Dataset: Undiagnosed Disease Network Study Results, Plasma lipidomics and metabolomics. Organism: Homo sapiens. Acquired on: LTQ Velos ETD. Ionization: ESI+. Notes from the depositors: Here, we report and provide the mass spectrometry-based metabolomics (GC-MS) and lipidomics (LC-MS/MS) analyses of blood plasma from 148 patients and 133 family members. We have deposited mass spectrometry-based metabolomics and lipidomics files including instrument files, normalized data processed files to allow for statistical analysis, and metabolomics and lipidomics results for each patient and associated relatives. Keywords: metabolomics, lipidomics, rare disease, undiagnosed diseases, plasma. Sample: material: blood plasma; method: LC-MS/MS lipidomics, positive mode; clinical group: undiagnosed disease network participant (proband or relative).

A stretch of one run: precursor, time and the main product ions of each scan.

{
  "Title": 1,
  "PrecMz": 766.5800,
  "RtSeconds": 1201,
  "peaks": [[184.024, 49], [526.320, 6], [625.492, 100], [705.612, 8], [706.478, 81], [707.458, 28]]
}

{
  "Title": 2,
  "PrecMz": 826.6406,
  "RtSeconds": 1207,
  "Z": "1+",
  "peaks": [[184.013, 38], [462.341, 12], [464.309, 16], [603.641, 14], [750.460, 9], [766.567, 19], [767.483, 100], [768.576, 73], [807.807, 9], [826.636, 26]]
}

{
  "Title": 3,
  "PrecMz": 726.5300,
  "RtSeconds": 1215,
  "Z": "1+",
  "peaks": [[361.261, 22], [362.263, 31], [363.279, 17], [364.236, 86], [365.231, 100], [366.227, 38], [707.489, 16], [708.499, 21]]
}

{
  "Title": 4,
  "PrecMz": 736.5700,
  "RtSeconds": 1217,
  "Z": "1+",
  "peaks": [[125.000, 4], [184.074, 100], [185.077, 25], [186.078, 10]]
}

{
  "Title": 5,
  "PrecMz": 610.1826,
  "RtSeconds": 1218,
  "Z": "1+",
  "peaks": [[149.045, 19], [221.085, 35], [239.095, 11], [266.999, 13], [281.051, 23], [285.010, 29], [299.062, 16], [355.070, 100], [400.985, 18], [415.037, 10]]
}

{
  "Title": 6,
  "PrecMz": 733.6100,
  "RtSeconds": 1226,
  "peaks": [[184.054, 100], [185.050, 29], [186.124, 11], [715.672, 24]]
}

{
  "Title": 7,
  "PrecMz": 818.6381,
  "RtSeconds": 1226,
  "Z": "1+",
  "peaks": [[183.981, 46], [633.542, 5], [677.323, 3], [690.035, 7], [758.477, 4], [759.500, 42], [760.603, 100]]
}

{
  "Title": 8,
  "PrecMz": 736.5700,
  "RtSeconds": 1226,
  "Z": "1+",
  "peaks": [[125.000, 3], [184.073, 100], [185.077, 25], [186.078, 11]]
}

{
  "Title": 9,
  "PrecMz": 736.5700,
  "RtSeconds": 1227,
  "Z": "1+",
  "peaks": [[184.008, 100], [185.012, 29], [185.992, 13]]
}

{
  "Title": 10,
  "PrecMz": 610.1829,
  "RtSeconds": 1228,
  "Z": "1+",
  "peaks": [[149.045, 24], [221.084, 37], [239.095, 13], [266.999, 17], [281.051, 28], [285.010, 38], [299.062, 19], [355.070, 100], [400.985, 19], [415.037, 10]]
}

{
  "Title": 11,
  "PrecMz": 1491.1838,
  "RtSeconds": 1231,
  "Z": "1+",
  "peaks": [[731.503, 59], [760.518, 90], [774.514, 9], [943.555, 100]]
}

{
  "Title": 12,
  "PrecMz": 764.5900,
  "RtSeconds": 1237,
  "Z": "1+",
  "peaks": [[125.000, 3], [184.074, 100], [185.077, 43], [186.078, 46], [187.081, 11]]
}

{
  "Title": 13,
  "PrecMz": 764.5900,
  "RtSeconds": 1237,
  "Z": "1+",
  "peaks": [[184.036, 100], [185.058, 53], [186.057, 51], [187.046, 13], [623.571, 16], [705.451, 8], [721.558, 6], [764.601, 4]]
}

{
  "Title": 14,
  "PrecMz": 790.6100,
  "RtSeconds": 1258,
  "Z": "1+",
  "peaks": [[125.000, 4], [184.073, 100], [185.077, 43], [186.078, 39], [187.081, 8]]
}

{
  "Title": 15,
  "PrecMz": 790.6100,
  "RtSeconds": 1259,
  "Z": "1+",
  "peaks": [[184.032, 100], [185.021, 48], [186.034, 45], [187.071, 9]]
}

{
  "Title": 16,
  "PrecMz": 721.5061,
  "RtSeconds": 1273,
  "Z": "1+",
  "peaks": [[184.030, 100], [185.013, 20], [186.084, 11], [280.316, 16], [281.321, 3], [575.691, 6], [580.505, 3], [596.673, 6], [597.549, 11], [721.500, 9]]
}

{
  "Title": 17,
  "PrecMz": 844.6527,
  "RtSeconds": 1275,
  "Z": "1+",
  "peaks": [[184.025, 12], [659.551, 10], [784.415, 6], [785.525, 40], [786.523, 100]]
}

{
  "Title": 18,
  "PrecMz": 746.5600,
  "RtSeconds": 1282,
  "peaks": [[183.995, 100], [184.981, 18], [603.478, 8], [604.562, 12], [605.512, 71], [728.620, 8]]
}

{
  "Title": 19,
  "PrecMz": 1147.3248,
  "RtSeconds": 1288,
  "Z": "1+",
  "peaks": [[281.105, 38], [342.037, 36], [356.088, 34], [371.165, 24], [503.160, 28], [753.138, 22], [968.781, 27], [1065.831, 29], [1111.609, 54], [1112.282, 100]]
}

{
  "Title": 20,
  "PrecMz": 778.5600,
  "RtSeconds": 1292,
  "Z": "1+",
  "peaks": [[385.220, 22], [386.219, 38], [387.234, 22], [389.260, 6], [390.217, 16], [392.246, 74], [393.232, 100], [394.222, 46], [759.545, 8], [760.511, 28]]
}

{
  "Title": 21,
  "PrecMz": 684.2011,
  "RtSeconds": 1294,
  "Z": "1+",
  "peaks": [[149.045, 32], [221.085, 48], [225.043, 30], [281.051, 19], [285.010, 19], [341.018, 100], [355.070, 74], [359.029, 78], [400.985, 17], [429.089, 44]]
}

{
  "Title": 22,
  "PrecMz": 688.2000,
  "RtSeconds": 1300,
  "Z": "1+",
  "peaks": [[149.045, 46], [221.084, 37], [223.081, 41], [342.018, 34], [343.015, 100], [344.015, 38], [345.013, 35], [357.067, 63], [361.026, 73], [363.024, 35]]
}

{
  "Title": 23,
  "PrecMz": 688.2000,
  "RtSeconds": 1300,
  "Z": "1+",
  "peaks": [[343.048, 18], [344.099, 9], [357.097, 22], [358.120, 11], [359.161, 11], [429.083, 17], [430.115, 24], [431.092, 100], [432.099, 65], [433.111, 90]]
}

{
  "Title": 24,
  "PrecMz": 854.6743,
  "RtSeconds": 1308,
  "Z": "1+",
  "peaks": [[490.297, 60], [492.327, 27], [713.578, 16], [769.559, 25], [794.414, 31], [795.447, 93], [796.552, 100], [811.617, 25], [825.357, 19], [837.369, 91]]
}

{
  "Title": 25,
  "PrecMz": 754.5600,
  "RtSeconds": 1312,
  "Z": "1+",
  "peaks": [[361.269, 17], [362.271, 28], [363.269, 20], [392.299, 66], [393.300, 100], [394.295, 58], [613.553, 5], [735.623, 6], [736.546, 31]]
}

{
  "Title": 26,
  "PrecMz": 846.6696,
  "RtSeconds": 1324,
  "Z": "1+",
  "peaks": [[183.954, 10], [661.540, 54], [788.491, 100]]
}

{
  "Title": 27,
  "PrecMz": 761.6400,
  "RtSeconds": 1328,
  "peaks": [[184.017, 100], [185.007, 27], [186.089, 7], [743.681, 14]]
}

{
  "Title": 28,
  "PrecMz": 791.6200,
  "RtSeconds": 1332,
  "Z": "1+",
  "peaks": [[125.000, 4], [184.074, 100], [185.077, 29], [186.078, 18]]
}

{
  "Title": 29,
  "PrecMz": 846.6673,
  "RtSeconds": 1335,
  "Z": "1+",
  "peaks": [[661.712, 17], [787.638, 16], [788.633, 100]]
}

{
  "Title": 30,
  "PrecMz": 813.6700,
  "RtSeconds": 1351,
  "peaks": [[184.058, 100], [185.064, 17], [186.134, 6], [753.685, 4], [755.623, 4], [794.623, 7], [795.698, 16]]
}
